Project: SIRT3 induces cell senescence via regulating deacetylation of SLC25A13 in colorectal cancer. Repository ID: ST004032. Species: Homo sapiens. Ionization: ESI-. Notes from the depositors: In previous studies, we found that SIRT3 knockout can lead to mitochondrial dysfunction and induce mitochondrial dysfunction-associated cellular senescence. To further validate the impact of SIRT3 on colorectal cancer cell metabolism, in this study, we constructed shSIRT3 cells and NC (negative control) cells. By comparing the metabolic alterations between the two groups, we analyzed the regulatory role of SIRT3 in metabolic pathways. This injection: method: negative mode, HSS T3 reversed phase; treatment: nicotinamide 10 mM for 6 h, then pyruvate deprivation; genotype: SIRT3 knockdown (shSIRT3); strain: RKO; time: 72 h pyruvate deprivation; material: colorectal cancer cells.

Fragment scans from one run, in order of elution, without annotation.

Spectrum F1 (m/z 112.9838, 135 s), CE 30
{"mass_to_charge": [68.9939, 69.0329, 85.0277, 112.9838],
 "height": [100, 12, 9, 5]}

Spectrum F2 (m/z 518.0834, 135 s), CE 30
{"mass_to_charge": [78.9572, 96.9678, 128.0334, 143.0444, 160.0055, 272.0877, 306.0753, 324.1191, 420.1076, 518.0830],
 "height": [51, 100, 16, 26, 14, 10, 39, 9, 10, 39]}

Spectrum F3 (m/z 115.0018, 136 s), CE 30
{"mass_to_charge": [59.0119, 71.0121, 71.0484, 72.0071, 72.0437, 74.0230, 88.0388, 98.0230, 99.9238, 115.0019],
 "height": [33, 100, 41, 6, 49, 79, 40, 62, 27, 9]}

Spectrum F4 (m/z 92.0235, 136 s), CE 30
{"mass_to_charge": [65.0128, 92.0236],
 "height": [22, 100]}

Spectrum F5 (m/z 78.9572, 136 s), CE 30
{"mass_to_charge": [63.9606, 68.6096, 78.9572],
 "height": [1, 2, 100]}

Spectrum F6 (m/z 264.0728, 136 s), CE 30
{"mass_to_charge": [68.0812, 68.0852, 128.0335, 129.0366, 135.0293, 143.9078, 217.9303, 218.9824, 226.9233, 228.9226],
 "height": [5, 18, 100, 4, 20, 4, 37, 4, 4, 15]}

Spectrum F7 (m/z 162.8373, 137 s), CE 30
{"mass_to_charge": [61.9868, 87.9236, 93.0325, 100.0384, 103.9181, 119.0486, 120.0438, 136.0384, 147.0439, 162.8375],
 "height": [2, 1, 2, 1, 1, 3, 2, 2, 1, 100]}

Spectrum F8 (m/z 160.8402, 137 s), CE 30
{"mass_to_charge": [59.0121, 71.0121, 73.0277, 74.0230, 85.0277, 87.0067, 103.9184, 131.0331, 143.8638, 160.8404],
 "height": [7, 4, 8, 2, 7, 2, 2, 6, 3, 100]}

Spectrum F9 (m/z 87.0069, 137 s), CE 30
{"mass_to_charge": [56.2183, 59.0120, 70.1485, 70.1516, 74.7808, 77.9853, 87.0069],
 "height": [2, 7, 2, 3, 1, 2, 100]}

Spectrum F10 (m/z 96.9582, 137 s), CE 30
{"mass_to_charge": [78.9572, 79.9555, 96.9583],
 "height": [100, 3, 93]}

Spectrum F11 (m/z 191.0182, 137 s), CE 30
{"mass_to_charge": [57.0329, 85.0277, 87.0070, 87.9236, 102.9469, 111.0069, 112.0104, 129.0174, 146.9368, 191.0182],
 "height": [4, 24, 35, 3, 50, 100, 4, 7, 14, 20]}

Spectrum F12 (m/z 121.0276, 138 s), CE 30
{"mass_to_charge": [61.9866, 66.0331, 93.0328, 94.0280, 108.0198, 121.0277],
 "height": [2, 1, 1, 21, 2, 100]}

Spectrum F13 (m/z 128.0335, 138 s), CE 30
{"mass_to_charge": [82.0279, 84.0435, 85.0275, 128.0335],
 "height": [2, 1, 1, 100]}

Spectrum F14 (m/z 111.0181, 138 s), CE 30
{"mass_to_charge": [67.0171, 67.0285, 68.0125, 70.0281, 78.9572, 83.0487, 84.0437, 111.0181],
 "height": [2, 1, 1, 1, 1, 1, 1, 100]}

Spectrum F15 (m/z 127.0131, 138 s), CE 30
{"mass_to_charge": [53.0349, 79.9931, 82.0282, 84.0437, 120.0121, 127.0129],
 "height": [21, 19, 88, 44, 20, 100]}

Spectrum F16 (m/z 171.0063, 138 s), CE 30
{"mass_to_charge": [78.9572, 96.9677, 99.9239, 109.0641, 126.8792, 127.0745, 130.0856, 135.0294, 136.0332, 171.0045],
 "height": [68, 5, 5, 6, 38, 21, 6, 100, 3, 16]}

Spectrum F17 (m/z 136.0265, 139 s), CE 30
{"mass_to_charge": [92.0236, 93.0205, 93.0268],
 "height": [40, 27, 100]}

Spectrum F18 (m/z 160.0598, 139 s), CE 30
{"mass_to_charge": [59.0121, 70.0281, 72.0437, 73.0277, 74.0229, 85.0277, 98.0229, 116.0335, 141.8665, 160.0596],
 "height": [9, 15, 7, 10, 100, 8, 26, 36, 7, 14]}

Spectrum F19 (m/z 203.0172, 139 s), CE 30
{"mass_to_charge": [92.0237, 135.0294, 136.0340],
 "height": [3, 100, 3]}

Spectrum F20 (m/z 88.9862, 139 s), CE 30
{"mass_to_charge": [60.9913, 71.0123, 87.0069, 88.9863],
 "height": [100, 40, 24, 61]}

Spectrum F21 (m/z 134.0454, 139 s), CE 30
{"mass_to_charge": [65.0127, 92.0236, 134.0453],
 "height": [2, 100, 3]}

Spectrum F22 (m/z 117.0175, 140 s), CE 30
{"mass_to_charge": [59.0120, 71.0483, 72.0073, 73.0277, 74.0229, 74.0309, 99.0069, 99.9240, 100.9242, 117.0175],
 "height": [5, 3, 5, 100, 10, 3, 10, 19, 3, 25]}

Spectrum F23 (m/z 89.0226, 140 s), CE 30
{"mass_to_charge": [60.9914, 71.0121, 87.0070, 89.0226],
 "height": [8, 3, 2, 100]}

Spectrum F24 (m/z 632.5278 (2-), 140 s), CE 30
{"mass_to_charge": [158.9237, 272.9561, 282.0375, 384.9831, 456.9124, 474.9229, 606.0721, 607.0754, 658.9836, 659.9888],
 "height": [21, 21, 22, 40, 32, 18, 94, 16, 100, 35]}

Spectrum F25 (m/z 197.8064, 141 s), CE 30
{"mass_to_charge": [61.9866, 103.9184, 122.8923, 123.9003, 141.9108, 154.9031, 160.8403, 162.8374, 169.9057, 197.8064],
 "height": [8, 31, 8, 7, 14, 4, 35, 87, 4, 100]}

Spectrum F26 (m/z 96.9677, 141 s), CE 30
{"mass_to_charge": [78.9572, 79.9555, 96.9675],
 "height": [100, 3, 19]}

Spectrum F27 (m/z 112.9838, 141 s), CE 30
{"mass_to_charge": [68.9939, 69.0328, 85.0277, 112.9839],
 "height": [100, 14, 8, 6]}

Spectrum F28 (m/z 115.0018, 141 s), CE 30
{"mass_to_charge": [59.0121, 71.0121, 71.0483, 72.0438, 74.0229, 88.0385, 97.9294, 98.0230, 99.9238, 115.0019],
 "height": [24, 100, 20, 32, 60, 37, 7, 35, 20, 8]}

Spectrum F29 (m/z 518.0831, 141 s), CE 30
{"mass_to_charge": [74.0229, 78.9572, 96.9678, 128.0334, 143.0444, 160.0058, 272.0872, 306.0757, 324.1185, 518.0836],
 "height": [9, 55, 100, 16, 25, 11, 13, 37, 11, 39]}

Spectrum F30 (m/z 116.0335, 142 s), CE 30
{"mass_to_charge": [59.0121, 71.0484, 72.0437, 73.0277, 74.0228, 88.0384, 98.0228, 99.0069, 99.9239, 116.0334],
 "height": [4, 3, 2, 100, 6, 4, 5, 10, 17, 10]}

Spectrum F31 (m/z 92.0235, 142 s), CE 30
{"mass_to_charge": [65.0128, 68.0837, 92.0236],
 "height": [23, 5, 100]}

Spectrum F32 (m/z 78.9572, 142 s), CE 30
{"mass_to_charge": [63.9607, 67.5746, 78.9572],
 "height": [1, 5, 100]}

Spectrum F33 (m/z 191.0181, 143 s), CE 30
{"mass_to_charge": [57.0329, 85.0276, 87.0069, 102.9469, 111.0069, 112.0102, 129.0175, 146.9369, 173.0074, 191.0181],
 "height": [4, 22, 36, 26, 100, 5, 8, 8, 3, 20]}

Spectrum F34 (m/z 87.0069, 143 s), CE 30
{"mass_to_charge": [56.4610, 59.0121, 67.3414, 70.1516, 83.2649, 87.0070],
 "height": [2, 3, 2, 3, 2, 100]}

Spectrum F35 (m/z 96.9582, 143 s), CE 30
{"mass_to_charge": [78.9572, 79.9555, 96.9583],
 "height": [100, 3, 85]}

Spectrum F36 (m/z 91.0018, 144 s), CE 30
{"mass_to_charge": [65.0128, 71.0424],
 "height": [100, 3]}

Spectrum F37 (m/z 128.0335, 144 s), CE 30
{"mass_to_charge": [82.0279, 128.0335],
 "height": [2, 100]}

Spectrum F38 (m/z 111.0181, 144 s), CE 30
{"mass_to_charge": [67.0171, 67.0284, 68.0123, 68.0235, 78.9572, 83.0120, 83.0484, 111.0182],
 "height": [2, 1, 1, 1, 1, 1, 1, 100]}

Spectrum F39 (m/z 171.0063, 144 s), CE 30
{"mass_to_charge": [78.9572, 96.9675, 99.9240, 109.0641, 126.8792, 127.0747, 130.0854, 135.0294, 136.0327, 171.0046],
 "height": [63, 5, 5, 7, 27, 20, 4, 100, 5, 16]}

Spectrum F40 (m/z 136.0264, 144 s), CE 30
{"mass_to_charge": [66.0159, 92.0236, 93.0205, 93.0267],
 "height": [2, 38, 26, 100]}

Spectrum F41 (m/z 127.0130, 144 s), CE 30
{"mass_to_charge": [69.8552, 76.1153, 82.0279, 83.6816, 84.0437, 96.8378, 127.0129],
 "height": [34, 16, 100, 14, 21, 23, 67]}

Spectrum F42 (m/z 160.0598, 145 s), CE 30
{"mass_to_charge": [59.0121, 70.0281, 73.0277, 74.0229, 85.0277, 98.0229, 116.0335, 131.0332, 141.8663, 160.0596],
 "height": [8, 16, 9, 100, 10, 27, 34, 7, 8, 14]}

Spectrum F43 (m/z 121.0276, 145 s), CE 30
{"mass_to_charge": [61.9866, 66.0330, 93.0327, 94.0280, 108.0199, 121.0277],
 "height": [2, 1, 1, 19, 1, 100]}

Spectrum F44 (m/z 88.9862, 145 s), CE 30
{"mass_to_charge": [60.9914, 71.0121, 87.0069, 88.9863],
 "height": [100, 48, 30, 70]}

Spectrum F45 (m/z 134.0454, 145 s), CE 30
{"mass_to_charge": [65.0128, 92.0236, 134.0453],
 "height": [3, 100, 2]}

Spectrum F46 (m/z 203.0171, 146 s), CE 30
{"mass_to_charge": [92.0235, 135.0294, 136.0336],
 "height": [3, 100, 4]}

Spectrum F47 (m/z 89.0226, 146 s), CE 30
{"mass_to_charge": [60.9914, 71.0121, 87.0069, 89.0226],
 "height": [12, 3, 2, 100]}

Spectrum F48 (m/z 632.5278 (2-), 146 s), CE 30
{"mass_to_charge": [158.9236, 272.9561, 282.0372, 384.9828, 456.9128, 474.9228, 606.0720, 607.0754, 658.9837, 659.9887],
 "height": [22, 23, 23, 40, 33, 18, 100, 17, 97, 35]}

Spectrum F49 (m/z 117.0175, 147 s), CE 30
{"mass_to_charge": [59.0121, 72.0072, 73.0277, 74.0229, 74.0311, 99.0070, 99.9240, 117.0175],
 "height": [4, 6, 100, 8, 4, 9, 17, 25]}

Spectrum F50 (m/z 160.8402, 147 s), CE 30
{"mass_to_charge": [59.0121, 71.0121, 73.0277, 74.0230, 83.0121, 85.0277, 89.0225, 103.9184, 131.0333, 160.8404],
 "height": [13, 7, 13, 5, 3, 14, 4, 3, 10, 100]}

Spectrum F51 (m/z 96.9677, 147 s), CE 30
{"mass_to_charge": [78.9572, 79.9555, 96.9675],
 "height": [100, 3, 19]}

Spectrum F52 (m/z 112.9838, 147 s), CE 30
{"mass_to_charge": [68.9939, 69.0329, 85.0278, 112.9836],
 "height": [100, 13, 9, 5]}

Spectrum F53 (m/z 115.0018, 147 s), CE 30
{"mass_to_charge": [59.0119, 71.0121, 71.0483, 72.0154, 72.0437, 74.0230, 88.0386, 98.0228, 99.9239, 115.0018],
 "height": [24, 100, 18, 4, 34, 52, 33, 37, 24, 19]}

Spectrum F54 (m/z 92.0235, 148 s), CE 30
{"mass_to_charge": [65.0128, 68.0811, 68.0852, 92.0236],
 "height": [23, 4, 1, 100]}

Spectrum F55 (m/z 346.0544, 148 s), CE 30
{"mass_to_charge": [78.9572, 96.9678, 134.0453, 135.0295, 138.9781, 150.9784, 192.9894, 210.9999, 217.9299, 346.0544],
 "height": [100, 38, 5, 9, 2, 5, 3, 12, 7, 28]}

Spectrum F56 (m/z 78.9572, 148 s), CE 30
{"mass_to_charge": [63.9606, 78.9572],
 "height": [1, 100]}

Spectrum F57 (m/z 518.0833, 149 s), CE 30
{"mass_to_charge": [78.9572, 96.9678, 128.0335, 143.0442, 160.0056, 306.0753, 324.1180, 348.0864, 456.0823, 518.0829],
 "height": [67, 100, 12, 20, 12, 25, 11, 16, 15, 39]}

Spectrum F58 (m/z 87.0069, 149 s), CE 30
{"mass_to_charge": [69.3330, 69.3368, 73.1634, 87.0069],
 "height": [3, 3, 1, 100]}

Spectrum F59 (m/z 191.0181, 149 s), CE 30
{"mass_to_charge": [85.0277, 87.0069, 87.9234, 102.9469, 111.0069, 112.0101, 129.0176, 135.0293, 146.9368, 191.0182],
 "height": [23, 39, 4, 68, 100, 4, 8, 5, 21, 19]}

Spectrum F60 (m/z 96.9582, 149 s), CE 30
{"mass_to_charge": [78.9572, 79.9555, 96.9583],
 "height": [100, 2, 79]}

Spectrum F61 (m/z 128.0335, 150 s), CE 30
{"mass_to_charge": [82.0279, 84.0440, 85.0277, 128.0334],
 "height": [2, 1, 1, 100]}

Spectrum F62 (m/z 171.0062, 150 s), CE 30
{"mass_to_charge": [78.9572, 96.9678, 99.9238, 109.0641, 126.8792, 127.0746, 130.0851, 135.0294, 136.0325, 171.0047],
 "height": [51, 4, 4, 5, 19, 15, 4, 100, 4, 12]}

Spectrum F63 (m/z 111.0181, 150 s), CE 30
{"mass_to_charge": [67.0171, 67.0285, 68.0122, 78.9571, 83.0119, 84.0070, 111.0181],
 "height": [1, 1, 1, 1, 1, 1, 100]}

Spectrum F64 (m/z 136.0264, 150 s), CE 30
{"mass_to_charge": [92.0236, 93.0205, 93.0267],
 "height": [38, 24, 100]}

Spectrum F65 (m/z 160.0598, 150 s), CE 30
{"mass_to_charge": [59.0121, 70.0281, 72.0437, 73.0277, 74.0229, 85.0277, 98.0229, 116.0335, 131.0330, 160.0596],
 "height": [7, 16, 6, 6, 100, 8, 25, 34, 5, 14]}

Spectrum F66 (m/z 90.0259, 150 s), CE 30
{"mass_to_charge": [60.9912, 61.9948, 62.9954, 72.0154, 88.0100, 90.0259],
 "height": [5, 2, 1, 2, 1, 100]}

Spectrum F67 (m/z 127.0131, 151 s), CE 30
{"mass_to_charge": [65.8027, 82.0280, 84.0435, 86.5680, 87.2422, 89.4200, 95.6805, 96.8317, 96.8386, 127.0129],
 "height": [14, 98, 36, 18, 14, 16, 15, 34, 100, 17]}

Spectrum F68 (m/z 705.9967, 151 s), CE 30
{"mass_to_charge": [230.8532, 248.8648, 262.9155, 272.8654, 344.8858, 413.9062, 456.9128, 457.9156, 474.9240, 659.9903],
 "height": [10, 14, 7, 8, 8, 32, 100, 7, 41, 43]}

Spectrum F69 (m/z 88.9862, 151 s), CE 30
{"mass_to_charge": [59.0120, 60.9914, 71.0121, 87.0069, 88.9862],
 "height": [7, 100, 28, 11, 45]}

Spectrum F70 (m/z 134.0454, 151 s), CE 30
{"mass_to_charge": [65.0129, 92.0236],
 "height": [3, 100]}

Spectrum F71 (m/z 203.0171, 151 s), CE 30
{"mass_to_charge": [92.0236, 135.0294, 136.0335],
 "height": [3, 100, 4]}

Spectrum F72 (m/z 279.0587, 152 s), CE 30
{"mass_to_charge": [107.0107, 122.8923, 128.0335, 129.0370, 134.0216, 190.9648, 221.9465, 223.9625, 234.9548, 279.0585],
 "height": [5, 5, 100, 5, 44, 5, 5, 10, 7, 13]}

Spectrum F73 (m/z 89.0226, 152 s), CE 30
{"mass_to_charge": [60.9914, 71.0122, 87.0070, 89.0226],
 "height": [12, 4, 2, 100]}

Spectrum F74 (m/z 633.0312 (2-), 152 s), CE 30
{"mass_to_charge": [158.9236, 272.9560, 282.0373, 384.9828, 456.9126, 474.9233, 606.0720, 607.0749, 658.9838, 659.9883],
 "height": [20, 24, 24, 40, 40, 19, 100, 19, 79, 41]}

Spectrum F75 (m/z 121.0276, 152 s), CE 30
{"mass_to_charge": [61.9866, 66.0332, 93.0328, 94.0280, 108.0197, 121.0277],
 "height": [2, 1, 1, 19, 1, 100]}

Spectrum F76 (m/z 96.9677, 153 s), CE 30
{"mass_to_charge": [78.9572, 79.9555, 96.9675],
 "height": [100, 2, 19]}

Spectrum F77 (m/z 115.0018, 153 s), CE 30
{"mass_to_charge": [59.0121, 70.0280, 71.0121, 71.0483, 72.0435, 74.0230, 88.0386, 98.0228, 99.9239, 115.0017],
 "height": [7, 3, 100, 16, 17, 39, 12, 20, 17, 18]}

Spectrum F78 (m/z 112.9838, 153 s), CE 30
{"mass_to_charge": [68.9939, 69.0328, 71.0119, 85.0277, 112.9836],
 "height": [100, 14, 3, 14, 6]}

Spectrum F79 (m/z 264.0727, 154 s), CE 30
{"mass_to_charge": [128.0334, 129.0366, 135.0294, 217.9299],
 "height": [100, 6, 24, 8]}

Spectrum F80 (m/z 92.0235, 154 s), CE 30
{"mass_to_charge": [65.0128, 68.0833, 92.0236],
 "height": [23, 6, 100]}

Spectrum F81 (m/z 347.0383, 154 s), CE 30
{"mass_to_charge": [78.9572, 96.9678, 128.0335, 135.0294, 150.9783, 192.9891, 210.9999, 217.9300, 219.9270, 347.0382],
 "height": [100, 44, 3, 17, 6, 3, 15, 6, 3, 58]}

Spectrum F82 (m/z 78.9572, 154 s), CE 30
{"mass_to_charge": [63.9608, 70.0552, 78.9572],
 "height": [1, 1, 100]}

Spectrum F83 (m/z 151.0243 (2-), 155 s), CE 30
{"mass_to_charge": [65.0127, 107.0484, 108.0185, 108.0433, 109.0025, 109.0219, 123.0434, 136.0149, 151.0245],
 "height": [10, 3, 100, 3, 3, 3, 2, 4, 53]}

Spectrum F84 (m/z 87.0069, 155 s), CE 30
{"mass_to_charge": [50.8502, 59.0120, 70.1496, 79.5484, 85.4643, 87.0069],
 "height": [2, 3, 4, 2, 2, 100]}

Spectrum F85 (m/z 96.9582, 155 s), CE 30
{"mass_to_charge": [78.9572, 79.9555, 96.9583],
 "height": [100, 2, 77]}

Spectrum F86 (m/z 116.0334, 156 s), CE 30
{"mass_to_charge": [59.0121, 71.0484, 72.0438, 73.0277, 74.0229, 88.0386, 98.0231, 99.0069, 99.9239, 116.0334],
 "height": [4, 3, 4, 100, 10, 4, 5, 9, 15, 11]}

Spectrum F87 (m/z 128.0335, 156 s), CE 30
{"mass_to_charge": [82.0280, 84.0436, 87.0390, 128.0334],
 "height": [2, 1, 1, 100]}

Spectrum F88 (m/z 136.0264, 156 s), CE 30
{"mass_to_charge": [66.0161, 92.0236, 93.0205, 93.0267],
 "height": [2, 35, 23, 100]}

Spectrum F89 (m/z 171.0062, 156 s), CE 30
{"mass_to_charge": [78.9572, 92.0235, 96.9677, 109.0644, 126.8792, 127.0746, 128.0335, 135.0294, 136.0328, 171.0045],
 "height": [39, 3, 4, 4, 15, 14, 3, 100, 4, 10]}

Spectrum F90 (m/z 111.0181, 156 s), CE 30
{"mass_to_charge": [67.0286, 68.0123, 70.0279, 78.9570, 83.0118, 84.9433, 111.0182],
 "height": [1, 1, 1, 1, 1, 1, 100]}

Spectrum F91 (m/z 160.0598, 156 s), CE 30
{"mass_to_charge": [59.0121, 70.0281, 72.0437, 73.0277, 74.0229, 98.0229, 98.0593, 116.0335, 131.0332, 160.0598],
 "height": [4, 17, 6, 4, 100, 25, 5, 35, 4, 13]}

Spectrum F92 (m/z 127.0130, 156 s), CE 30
{"mass_to_charge": [69.9992, 82.0278, 84.0436, 101.9200, 127.0124],
 "height": [14, 100, 31, 16, 14]}

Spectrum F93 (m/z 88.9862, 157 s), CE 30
{"mass_to_charge": [60.9914, 71.0121, 87.0070, 88.9863],
 "height": [100, 23, 21, 61]}

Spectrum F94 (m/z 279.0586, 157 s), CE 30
{"mass_to_charge": [107.0107, 122.8924, 128.0335, 129.0371, 134.0216, 190.9646, 206.9597, 223.9627, 234.9551, 279.0589],
 "height": [4, 3, 100, 4, 37, 5, 4, 7, 5, 15]}

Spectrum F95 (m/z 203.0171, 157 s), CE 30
{"mass_to_charge": [92.0237, 135.0294, 136.0334],
 "height": [3, 100, 4]}

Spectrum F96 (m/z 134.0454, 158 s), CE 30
{"mass_to_charge": [65.0129, 92.0236],
 "height": [3, 100]}

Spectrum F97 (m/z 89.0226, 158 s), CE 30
{"mass_to_charge": [60.9914, 68.0848, 71.0120, 87.0069, 89.0226],
 "height": [9, 1, 3, 1, 100]}

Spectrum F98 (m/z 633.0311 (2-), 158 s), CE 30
{"mass_to_charge": [158.9236, 272.9561, 282.0373, 384.9828, 456.9124, 474.9227, 606.0719, 607.0753, 658.9833, 659.9881],
 "height": [23, 26, 22, 40, 40, 18, 100, 23, 79, 41]}

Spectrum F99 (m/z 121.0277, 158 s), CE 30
{"mass_to_charge": [61.9865, 66.0331, 93.0326, 94.0280, 108.0198, 121.0277],
 "height": [1, 1, 1, 21, 1, 100]}

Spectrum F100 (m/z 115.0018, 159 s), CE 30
{"mass_to_charge": [59.0120, 71.0121, 71.0485, 72.0436, 74.0229, 88.0384, 98.0227, 99.9234, 115.0018],
 "height": [6, 100, 11, 7, 34, 7, 14, 5, 16]}
